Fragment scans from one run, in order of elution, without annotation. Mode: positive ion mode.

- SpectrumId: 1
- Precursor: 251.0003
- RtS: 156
m/z;int
251.0018;0.209
235.1602;0.094
233.1825;0.124
205.0783;0.102
201.1757;0.053
177.1269;0.116
176.9932;0.154
175.1063;0.124
174.9892;0.762
151.1064;0.120
149.0929;0.065
135.1200;0.049
116.9943;0.120
107.0870;0.148
98.9844;1.000
END

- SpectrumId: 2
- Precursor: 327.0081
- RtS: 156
m/z;int
327.0092;0.156
325.2392;0.022
325.1984;0.048
309.2053;0.052
309.0825;0.024
308.2959;0.023
291.2070;0.025
289.2319;0.031
267.2707;0.021
265.1444;0.023
265.0506;0.023
252.9984;0.317
251.0011;0.782
235.1648;0.024
215.0198;0.032
193.0020;0.033
181.1258;0.026
176.9889;0.137
175.9962;0.027
174.9920;1.000
173.1176;0.028
156.1076;0.022
156.0718;0.021
155.1020;0.023
128.0601;0.022
123.1147;0.026
109.0972;0.027
99.0095;0.023
98.9844;0.839
97.0658;0.027
93.0662;0.022
END

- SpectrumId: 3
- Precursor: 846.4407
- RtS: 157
m/z;int
844.5366;0.027
844.3914;0.020
808.9921;0.021
808.0560;0.025
807.9976;0.108
675.9665;0.037
563.9545;0.023
533.3010;0.021
471.2365;0.022
437.1922;0.186
434.2421;0.032
433.2347;0.158
432.2396;0.472
431.2454;0.024
417.2140;0.033
417.1879;0.020
416.2087;0.216
415.2101;1.000
393.2307;0.025
312.2162;0.027
310.1992;0.020
309.2207;0.020
295.1148;0.023
281.1368;0.130
203.1255;0.030
189.1067;0.032
153.1266;0.025
148.0771;0.022
136.0914;0.023
135.0788;0.099
133.0610;0.020
120.0907;0.031
119.0852;0.180
109.0273;0.031
END

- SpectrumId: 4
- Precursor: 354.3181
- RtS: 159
m/z;int
354.3179;0.892
352.2793;0.078
352.2175;0.066
344.1679;0.065
337.2826;0.071
337.2366;0.118
332.3041;0.291
331.3037;1.000
321.2496;0.065
319.2315;0.117
317.2086;0.070
314.2998;0.163
313.2918;0.558
295.2822;0.133
295.1609;0.076
291.2053;0.071
291.0606;0.091
282.1960;0.094
267.9881;0.060
263.2486;0.073
251.1667;0.112
239.1183;0.071
226.1813;0.065
203.1411;0.055
201.1661;0.074
169.1553;0.113
163.1548;0.092
153.1236;0.115
153.0864;0.044
148.0848;0.053
132.0821;0.121
131.0905;0.238
121.1027;0.087
117.0720;0.147
99.0635;0.068
97.0533;0.061
END

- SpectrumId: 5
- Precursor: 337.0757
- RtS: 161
m/z;int
337.0748;1.000
335.3366;0.072
335.2235;0.191
335.1845;0.046
319.1759;0.067
302.2643;0.058
300.0518;0.041
298.0769;0.061
293.1735;0.062
291.2242;0.063
289.1101;0.044
280.2409;0.041
275.1874;0.050
273.1762;0.058
265.0163;0.057
259.1701;0.052
241.1882;0.022
233.1571;0.055
225.0670;0.047
224.0697;0.087
221.1335;0.069
209.1127;0.095
177.0880;0.084
175.0690;0.039
173.0888;0.051
171.1392;0.049
151.1101;0.063
149.1348;0.084
147.1164;0.059
END

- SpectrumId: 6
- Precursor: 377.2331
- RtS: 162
m/z;int
377.2350;1.000
375.2222;0.571
363.3156;0.149
361.2754;0.160
359.2431;0.638
359.1734;0.092
358.2584;0.156
342.2287;0.230
342.0033;0.096
341.2317;0.163
340.2566;0.103
339.1974;0.128
335.1933;0.142
321.2636;0.238
318.2014;0.170
302.0679;0.113
301.0539;0.167
265.1816;0.273
263.0930;0.177
257.2218;0.089
255.2280;0.344
244.2038;0.131
239.1999;0.248
218.1475;0.298
217.1404;0.379
215.1184;0.234
210.2211;0.131
179.1094;0.199
176.1481;0.170
169.1588;0.124
159.1125;0.152
148.0543;0.142
139.0713;0.163
122.0594;0.177
107.0832;0.145
85.1016;0.312
END

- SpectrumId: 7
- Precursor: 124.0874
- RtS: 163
m/z;int
124.0874;1.000
107.0639;0.033
END

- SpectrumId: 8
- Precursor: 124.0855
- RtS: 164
m/z;int
124.0860;1.000
97.0662;0.067
END

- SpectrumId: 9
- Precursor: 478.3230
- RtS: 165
m/z;int
478.3219;1.000
476.2690;0.046
463.3186;0.051
450.2543;0.036
449.2820;0.029
435.2603;0.132
434.2477;0.035
433.2967;0.053
431.2551;0.046
428.3181;0.035
406.2515;0.030
390.1888;0.082
355.0706;0.060
349.1950;0.033
343.2312;0.038
337.1874;0.033
329.2008;0.033
313.1758;0.050
293.2277;0.056
291.1550;0.038
285.1323;0.048
274.1531;0.031
263.1596;0.027
261.1476;0.042
253.1909;0.045
218.1005;0.057
209.0808;0.044
205.0140;0.038
189.1120;0.027
189.0543;0.030
185.1325;0.041
169.1132;0.035
168.1113;0.035
155.1047;0.031
154.1210;0.035
113.0986;0.048
END

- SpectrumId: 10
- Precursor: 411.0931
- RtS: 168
m/z;int
411.0948;1.000
409.3465;0.012
409.2502;0.033
395.2515;0.043
394.2915;0.018
392.2484;0.028
351.1802;0.038
327.2729;0.041
317.2307;0.021
301.0533;0.036
281.0886;0.028
259.1777;0.027
233.1483;0.042
225.0645;0.097
215.1408;0.033
189.1174;0.058
183.1085;0.024
179.0985;0.039
171.0974;0.053
170.0464;0.045
168.0449;0.016
166.1346;0.012
165.1714;0.054
153.0868;0.042
117.1072;0.035
109.1080;0.043
97.0640;0.048
END

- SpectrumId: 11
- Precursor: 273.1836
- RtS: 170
m/z;int
273.1810;1.000
271.1635;0.208
255.1693;0.338
240.1492;0.165
230.1434;0.150
228.1293;0.212
226.1274;0.204
218.2040;0.185
218.1530;0.188
113.0943;0.181
END

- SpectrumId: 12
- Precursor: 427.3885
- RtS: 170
m/z;int
427.3841;0.179
425.3559;0.021
327.2705;0.021
326.3318;0.023
325.3283;0.232
324.3230;1.000
137.0944;0.022
END

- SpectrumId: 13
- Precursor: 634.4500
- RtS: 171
m/z;int
634.4530;0.543
632.3909;0.276
631.3812;0.254
619.4111;0.336
617.4293;0.263
581.1078;0.263
579.0952;0.336
373.2103;0.250
371.0959;0.737
369.2823;0.233
361.0302;0.259
360.0317;0.237
359.0262;1.000
358.0552;0.297
357.0439;0.323
355.0612;0.556
343.0032;0.336
342.2295;0.332
341.0116;0.237
335.2144;0.250
333.2449;0.401
301.0490;0.453
292.1920;0.267
288.0109;0.259
281.0487;0.336
248.1982;0.246
242.1254;0.237
225.0374;0.237
223.0631;0.263
211.1411;0.349
178.1186;0.237
173.1349;0.319
159.1216;0.228
118.0874;0.297
113.0573;0.323
105.0671;0.241
END

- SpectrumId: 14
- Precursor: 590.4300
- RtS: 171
m/z;int
590.4307;1.000
588.3938;0.145
587.3556;0.188
573.4054;0.108
490.3909;0.095
490.3294;0.163
455.3543;0.100
447.2782;0.140
403.2859;0.103
327.0562;0.115
317.2195;0.098
311.2357;0.148
303.2282;0.098
301.1446;0.105
297.2498;0.173
293.1758;0.105
291.2419;0.358
286.1791;0.173
283.2261;0.175
277.1967;0.125
273.2201;0.158
247.2095;0.145
231.1604;0.180
219.2133;0.228
209.1123;0.130
207.1096;0.150
194.1696;0.095
189.1147;0.201
175.1045;0.095
167.1075;0.098
165.1190;0.133
165.0905;0.118
163.1093;0.118
125.0725;0.123
118.0834;0.143
109.0627;0.165
END

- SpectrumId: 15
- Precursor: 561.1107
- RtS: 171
m/z;int
561.1057;1.000
559.3207;0.204
558.3683;0.129
545.3508;0.136
544.3692;0.177
527.3371;0.272
523.3484;0.126
510.4017;0.282
508.3550;0.126
507.3607;0.153
493.3262;0.173
464.3306;0.122
454.1336;0.146
425.2531;0.170
373.1190;0.136
357.0826;0.245
356.0544;0.374
355.0738;0.235
321.2836;0.228
320.1272;0.235
306.1977;0.180
302.1604;0.163
301.1386;0.173
301.0412;0.143
291.1122;0.173
283.2171;0.361
283.0422;0.150
275.1753;0.275
266.9868;0.197
258.1530;0.292
245.1535;0.160
245.1291;0.228
243.2098;0.170
227.1107;0.170
225.0624;0.133
187.1471;0.214
END

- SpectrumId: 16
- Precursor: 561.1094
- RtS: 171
m/z;int
561.1055;1.000
558.3844;0.135
525.3531;0.091
499.3234;0.105
474.2978;0.119
464.3053;0.133
435.3325;0.139
383.2920;0.099
367.1812;0.089
363.2404;0.093
357.0731;0.146
356.0668;0.105
349.2678;0.109
339.2625;0.123
333.2015;0.083
301.0608;0.252
300.0670;0.249
299.0665;0.208
286.0144;0.111
283.2239;0.105
279.2278;0.085
269.1755;0.113
261.1262;0.129
251.2109;0.097
226.0466;0.091
225.0568;0.125
223.0649;0.095
219.1510;0.105
195.1020;0.099
175.1062;0.091
169.0882;0.117
167.0542;0.121
159.1165;0.101
127.0756;0.095
118.0866;0.103
109.0653;0.129
END

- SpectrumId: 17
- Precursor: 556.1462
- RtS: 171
m/z;int
553.3776;0.382
537.3215;0.224
481.3318;0.219
435.2892;0.219
392.2128;0.169
374.0688;0.236
373.0847;0.294
371.0991;0.356
359.0189;0.163
358.0639;0.160
356.0698;0.472
355.0663;0.662
347.2964;0.172
316.1798;0.213
309.2526;0.152
305.2590;0.201
301.0542;0.189
300.0633;0.405
299.0593;1.000
286.0063;0.198
283.0266;0.166
267.0033;0.163
257.1341;0.163
228.0183;0.178
227.1359;0.370
225.0419;0.335
224.0712;0.239
223.0845;0.195
223.0547;0.187
219.1432;0.210
177.1112;0.175
177.0863;0.155
165.0875;0.163
133.0854;0.172
126.0647;0.163
109.0952;0.157
END

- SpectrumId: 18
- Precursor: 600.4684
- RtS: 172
m/z;int
600.4629;1.000
597.4286;0.188
581.4252;0.328
549.0090;0.192
547.3497;0.210
528.3433;0.218
430.2471;0.199
427.2842;0.210
416.2588;0.210
415.2580;0.310
407.3140;0.340
399.3145;0.199
396.2444;0.273
383.1254;0.188
362.2466;0.196
353.2983;0.173
341.2360;0.203
327.1888;0.251
326.2218;0.188
322.2414;0.196
311.2436;0.188
299.2645;0.262
291.1779;0.266
283.1227;0.251
265.2587;0.181
233.1720;0.203
233.1499;0.240
221.1265;0.210
191.1440;0.207
183.1377;0.225
177.1282;0.410
177.0839;0.184
165.0536;0.184
133.0810;0.432
132.1002;0.244
109.1029;0.244
END

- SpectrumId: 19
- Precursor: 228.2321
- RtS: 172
m/z;int
228.2293;1.000
209.1922;0.128
187.0787;0.148
170.1088;0.154
169.1167;0.130
END

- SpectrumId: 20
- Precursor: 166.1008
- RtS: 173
m/z;int
166.0981;1.000
148.0842;0.101
133.9747;0.118
124.0851;0.642
END

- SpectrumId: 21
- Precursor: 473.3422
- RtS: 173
m/z;int
473.3448;1.000
471.3495;0.043
471.3177;0.040
471.2782;0.092
470.3513;0.044
469.2719;0.057
457.3537;0.067
455.3451;0.045
453.3428;0.095
437.1838;0.046
427.2453;0.038
421.3517;0.059
401.1862;0.057
375.3201;0.038
370.3132;0.038
331.1992;0.065
329.2048;0.043
325.3019;0.070
307.2215;0.072
282.8773;0.051
261.2248;0.048
261.1807;0.062
255.2293;0.039
251.1810;0.075
241.1438;0.073
237.2164;0.057
213.1286;0.050
209.1448;0.052
201.1287;0.065
194.1609;0.067
166.0978;0.044
165.0927;0.066
141.1261;0.085
135.1155;0.054
135.0754;0.040
113.1302;0.058
END

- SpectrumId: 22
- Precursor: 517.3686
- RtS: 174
m/z;int
517.3751;1.000
515.3707;0.252
515.3127;0.172
514.3641;0.155
499.4008;0.055
497.3947;0.223
479.3665;0.112
474.3265;0.070
471.3357;0.185
459.3634;0.062
457.2995;0.057
455.2277;0.132
431.7490;0.088
421.2872;0.065
417.1594;0.175
408.9816;0.107
391.2931;0.162
360.2289;0.117
291.2100;0.162
273.1818;0.083
269.1421;0.105
268.1688;0.122
249.1933;0.170
249.1119;0.120
243.1819;0.110
239.1654;0.127
235.0343;0.125
227.1323;0.132
224.0854;0.085
223.0580;0.170
203.1297;0.062
200.1406;0.160
173.0975;0.127
99.0458;0.070
END

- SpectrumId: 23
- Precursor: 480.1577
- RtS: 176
m/z;int
446.1187;0.039
445.1281;0.059
443.1328;0.030
429.0796;0.028
373.1113;0.051
372.1050;0.060
371.1008;0.425
359.0300;0.030
357.0572;0.042
356.0762;0.038
355.0689;0.086
322.0841;0.028
301.0583;0.088
300.0624;0.173
299.0630;0.608
298.0828;0.175
297.0803;0.708
291.2467;0.039
285.0121;0.074
284.0388;0.037
283.0285;0.043
281.0503;0.113
267.0038;0.051
248.9878;0.054
227.0394;0.084
226.0439;0.046
225.0452;0.440
224.0638;0.252
223.0620;1.000
209.0072;0.029
207.0335;0.135
189.1102;0.029
168.0559;0.034
167.0550;0.159
121.0612;0.036
88.1109;0.030
END

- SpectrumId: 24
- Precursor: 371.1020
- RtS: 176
m/z;int
357.0626;0.071
356.3618;0.039
356.0666;0.616
355.1634;0.077
355.0654;1.000
354.2251;0.107
353.3064;0.060
353.2671;0.092
340.0245;0.079
336.3261;0.084
327.1533;0.071
310.2285;0.077
304.0304;0.135
303.0308;0.159
302.0699;0.116
301.0517;0.099
299.0586;0.112
293.2792;0.112
287.0069;0.242
286.0158;0.088
285.0096;0.472
284.0363;0.082
283.0329;0.082
280.2604;0.120
271.1437;0.101
268.9986;0.193
266.9930;0.094
264.2433;0.056
248.9875;0.140
241.2494;0.146
222.9373;0.120
151.0402;0.103
97.0695;0.118
END

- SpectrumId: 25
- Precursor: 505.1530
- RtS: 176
m/z;int
503.3258;0.490
489.3764;0.128
489.0557;0.145
487.3332;0.128
470.3498;0.116
447.1137;0.306
446.1231;0.531
445.1183;0.727
432.0758;0.142
430.0872;0.258
429.0950;0.499
361.2346;0.128
361.0238;0.119
360.2164;0.116
360.0279;0.350
359.0294;1.000
357.2699;0.128
355.1738;0.125
343.9946;0.113
342.0199;0.193
325.9792;0.178
324.9815;0.178
321.2719;0.145
321.2412;0.119
310.2107;0.119
304.0289;0.172
279.1584;0.116
240.1089;0.119
227.1651;0.193
207.1295;0.140
195.0798;0.196
185.1182;0.163
168.0587;0.140
167.0527;0.175
166.0984;0.119
118.0827;0.151
END

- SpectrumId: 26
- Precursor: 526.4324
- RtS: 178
m/z;int
526.4313;0.811
524.6062;0.089
524.3647;0.283
511.4131;0.094
511.3557;0.106
467.3235;0.245
452.3283;0.085
451.3179;0.173
449.2994;0.181
397.2781;0.083
384.3328;0.087
381.2404;0.083
351.2900;0.083
328.2001;0.270
327.1989;1.000
313.2871;0.102
299.1609;0.118
295.1440;0.089
249.1459;0.083
239.1651;0.110
232.2242;0.162
211.1308;0.083
203.1451;0.094
201.1299;0.089
195.1685;0.100
189.1226;0.092
189.0872;0.106
184.0675;0.085
177.1136;0.116
163.0961;0.154
159.1293;0.143
157.1084;0.085
134.0894;0.104
133.0821;0.116
109.0613;0.083
89.0601;0.293
END

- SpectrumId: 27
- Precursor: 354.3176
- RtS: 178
m/z;int
354.3204;0.615
352.3148;0.139
352.2747;0.040
349.3071;0.056
336.3098;0.047
335.2947;0.061
333.3254;0.028
332.2997;0.082
331.3042;1.000
330.2816;0.033
329.2972;0.037
314.2940;0.035
313.2938;0.170
296.1599;0.040
293.2799;0.021
292.1848;0.023
285.2658;0.031
266.2159;0.029
251.2742;0.025
244.2164;0.030
238.2104;0.027
219.2019;0.022
216.0875;0.028
165.1583;0.030
161.1257;0.027
147.1161;0.022
138.1349;0.025
127.0903;0.035
121.1022;0.026
121.0654;0.035
117.0712;0.082
113.1340;0.032
112.1209;0.039
103.0463;0.023
99.0640;0.050
97.0448;0.033
END

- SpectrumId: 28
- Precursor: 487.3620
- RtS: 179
m/z;int
487.3589;1.000
485.3832;0.053
485.3587;0.040
485.3069;0.060
484.3365;0.039
474.9984;0.053
469.3516;0.113
468.3666;0.039
468.3296;0.039
467.1314;0.041
454.3677;0.036
453.3480;0.074
453.2904;0.063
435.3528;0.075
421.3417;0.031
379.3440;0.075
371.3002;0.060
341.2014;0.056
327.2910;0.042
313.2709;0.041
303.1994;0.040
298.1543;0.047
292.2389;0.057
285.2319;0.038
243.1551;0.065
237.2228;0.050
218.1074;0.053
217.1950;0.055
214.1565;0.048
211.1452;0.057
189.1610;0.063
175.1040;0.050
119.0839;0.057
109.0793;0.054
99.0824;0.051
84.0864;0.059
END

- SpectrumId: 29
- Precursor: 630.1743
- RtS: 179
m/z;int
627.4203;0.311
429.0948;0.361
427.3373;0.391
407.3417;0.252
373.0807;0.758
372.1082;0.361
371.0967;0.341
363.2019;0.199
360.0333;0.229
356.0600;0.430
355.0707;0.765
351.1848;0.305
341.2148;0.195
335.1792;0.225
317.1660;0.328
301.0535;0.261
300.0572;0.391
299.0606;1.000
298.0791;0.404
297.0872;0.599
289.1680;0.232
286.0107;0.229
285.0075;0.298
268.9792;0.252
249.1724;0.265
245.1387;0.229
225.0728;0.199
225.0461;0.586
223.0639;0.391
219.1223;0.242
207.1393;0.219
179.1432;0.192
159.1150;0.219
128.0700;0.278
118.0880;0.235
109.0962;0.255
END

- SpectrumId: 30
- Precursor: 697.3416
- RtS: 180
m/z;int
697.3406;0.034
660.2855;0.069
659.2861;0.462
639.3087;0.100
638.3101;0.351
637.3051;1.000
583.2468;0.041
582.2491;0.153
581.2418;0.442
526.1820;0.039
525.1790;0.184
469.1122;0.026
394.0867;0.025
393.0839;0.148
338.0244;0.041
337.0230;0.266
239.0482;0.024
233.1730;0.025
175.1345;0.037
END

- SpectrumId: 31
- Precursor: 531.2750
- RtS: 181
m/z;int
531.2716;0.252
511.3582;0.061
479.3352;0.060
455.3488;0.087
451.3650;0.066
433.3062;0.063
413.2601;0.066
411.1822;0.184
398.1977;0.072
397.2008;0.149
379.2117;0.065
342.2640;0.061
341.2272;0.056
308.1306;0.065
307.1178;0.129
299.2421;0.083
287.1480;0.088
277.1868;0.072
265.1794;0.053
264.1339;0.060
263.1190;0.058
248.1371;0.061
233.1949;0.057
213.1181;0.065
213.0858;0.066
211.1958;0.073
189.1146;0.092
166.0981;0.082
157.0824;0.058
135.0761;0.089
133.0643;0.208
129.0592;0.058
120.0847;0.062
119.0848;1.000
117.0854;0.052
91.0541;0.073
END

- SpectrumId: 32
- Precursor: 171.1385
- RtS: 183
m/z;int
171.1368;1.000
155.0465;0.045
130.0606;0.062
END

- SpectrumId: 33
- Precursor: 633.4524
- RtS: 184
m/z;int
633.4549;1.000
631.4373;0.026
630.5167;0.028
615.4561;0.029
614.3603;0.014
575.4012;0.015
554.3833;0.018
429.2968;0.016
427.3530;0.017
425.3409;0.031
391.3087;0.017
375.2531;0.015
355.1736;0.015
333.2227;0.018
333.1716;0.014
313.2913;0.018
299.0639;0.019
283.1689;0.020
280.1644;0.019
277.2139;0.025
273.1967;0.019
248.1622;0.016
247.2330;0.020
227.1423;0.019
205.1188;0.018
194.0440;0.026
193.0831;0.024
177.1316;0.019
167.1077;0.058
139.1116;0.021
134.0824;0.019
119.0901;0.016
117.0864;0.015
114.0909;0.015
109.1032;0.024
98.1045;0.014
END

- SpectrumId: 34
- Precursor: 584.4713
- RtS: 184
m/z;int
584.4694;1.000
581.4332;0.055
569.4543;0.096
568.4599;0.081
567.4498;0.293
565.4123;0.043
507.3786;0.040
450.2206;0.040
397.3144;0.075
397.2220;0.045
394.3112;0.048
379.2137;0.044
372.0999;0.048
371.2173;0.047
358.1608;0.046
344.2672;0.041
329.3075;0.051
326.3153;0.050
299.0561;0.083
293.2132;0.040
285.2769;0.077
274.1249;0.056
245.1498;0.044
237.1271;0.042
217.1969;0.055
217.1038;0.057
209.1506;0.048
197.2239;0.057
185.0850;0.048
178.1126;0.045
177.1110;0.114
161.1217;0.042
137.0557;0.049
133.0851;0.103
124.0843;0.063
97.1040;0.049
END

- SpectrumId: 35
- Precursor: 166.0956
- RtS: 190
m/z;int
166.0973;1.000
126.0556;0.049
124.0883;0.109
120.0838;0.048
110.0694;0.034
84.0433;0.051
END

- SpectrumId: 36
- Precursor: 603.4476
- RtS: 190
m/z;int
603.4440;1.000
601.4524;0.104
601.3661;0.113
583.4705;0.106
546.3029;0.106
541.3317;0.098
450.3572;0.128
449.3375;0.091
425.3185;0.104
397.2037;0.104
396.3668;0.113
341.3301;0.091
325.2881;0.102
313.2669;0.157
295.2266;0.096
283.1697;0.187
275.1191;0.096
272.9436;0.160
265.1935;0.094
245.1396;0.104
232.1330;0.121
229.1118;0.089
217.1977;0.106
212.2174;0.089
210.1122;0.098
193.1176;0.091
183.1158;0.121
175.1484;0.130
167.0430;0.130
164.9839;0.113
141.0926;0.194
123.0827;0.170
121.0965;0.121
117.0901;0.157
115.0825;0.155
81.0691;0.164
END

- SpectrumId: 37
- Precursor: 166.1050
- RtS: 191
m/z;int
148.0892;0.371
125.0823;0.129
124.0896;1.000
121.0744;0.179
85.0412;0.211
84.0462;0.249
83.0584;0.142
END

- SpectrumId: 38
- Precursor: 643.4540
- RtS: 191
m/z;int
641.4794;0.187
626.4875;0.232
626.4492;0.191
625.4245;0.423
496.3564;0.180
485.2387;0.195
469.3581;0.412
455.3925;0.225
455.3215;0.363
437.3503;0.330
436.3405;0.214
409.3403;0.187
403.3636;0.172
399.2863;0.221
391.3085;0.236
388.1919;0.382
387.2020;1.000
385.2422;0.198
377.2274;0.191
369.1951;0.476
351.3021;0.341
337.1229;0.180
291.1499;0.187
255.1292;0.180
245.1376;0.251
228.1335;0.225
227.1289;0.528
216.1779;0.277
213.1122;0.389
175.1543;0.288
175.1308;0.727
175.0944;0.229
139.0191;0.221
117.0863;0.344
115.0715;0.255
91.0532;0.176
END

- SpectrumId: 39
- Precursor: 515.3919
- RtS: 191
m/z;int
515.3924;1.000
513.3533;0.063
498.4038;0.040
497.4059;0.070
497.3676;0.091
496.3911;0.041
482.3564;0.041
477.3221;0.040
475.4144;0.065
465.3607;0.059
462.2946;0.086
453.2347;0.053
422.1847;0.090
419.2477;0.045
409.3721;0.054
341.7636;0.068
327.2913;0.041
321.3137;0.043
321.2496;0.069
274.1624;0.064
261.1797;0.056
259.1575;0.104
257.2604;0.079
243.2162;0.044
227.1337;0.061
216.1469;0.069
200.1064;0.063
193.1195;0.080
185.1238;0.075
177.1084;0.061
172.0920;0.098
169.1075;0.070
162.0655;0.070
137.1011;0.045
117.0918;0.083
93.0730;0.089
END

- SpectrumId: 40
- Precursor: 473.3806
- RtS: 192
m/z;int
471.3667;1.000
463.2574;0.102
458.3344;0.104
457.3595;0.201
457.3376;0.184
456.3746;0.289
455.3777;0.837
454.3722;0.134
436.3948;0.099
435.3837;0.150
423.3547;0.126
412.3350;0.096
399.3157;0.115
385.2847;0.083
363.1648;0.110
349.2757;0.126
331.2777;0.115
314.2807;0.203
313.2693;0.292
278.2149;0.128
271.1183;0.102
241.1966;0.120
240.2490;0.115
239.2310;0.235
217.1399;0.115
203.1835;0.123
199.1313;0.168
199.0973;0.136
191.1783;0.096
191.1150;0.147
179.1026;0.096
172.0815;0.112
171.0181;0.168
161.1221;0.187
137.0921;0.174
129.0936;0.142
END

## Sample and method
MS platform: maXis
Study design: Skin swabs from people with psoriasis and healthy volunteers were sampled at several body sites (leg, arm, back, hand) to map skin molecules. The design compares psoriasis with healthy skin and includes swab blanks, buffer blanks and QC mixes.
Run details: run type: blank
Title: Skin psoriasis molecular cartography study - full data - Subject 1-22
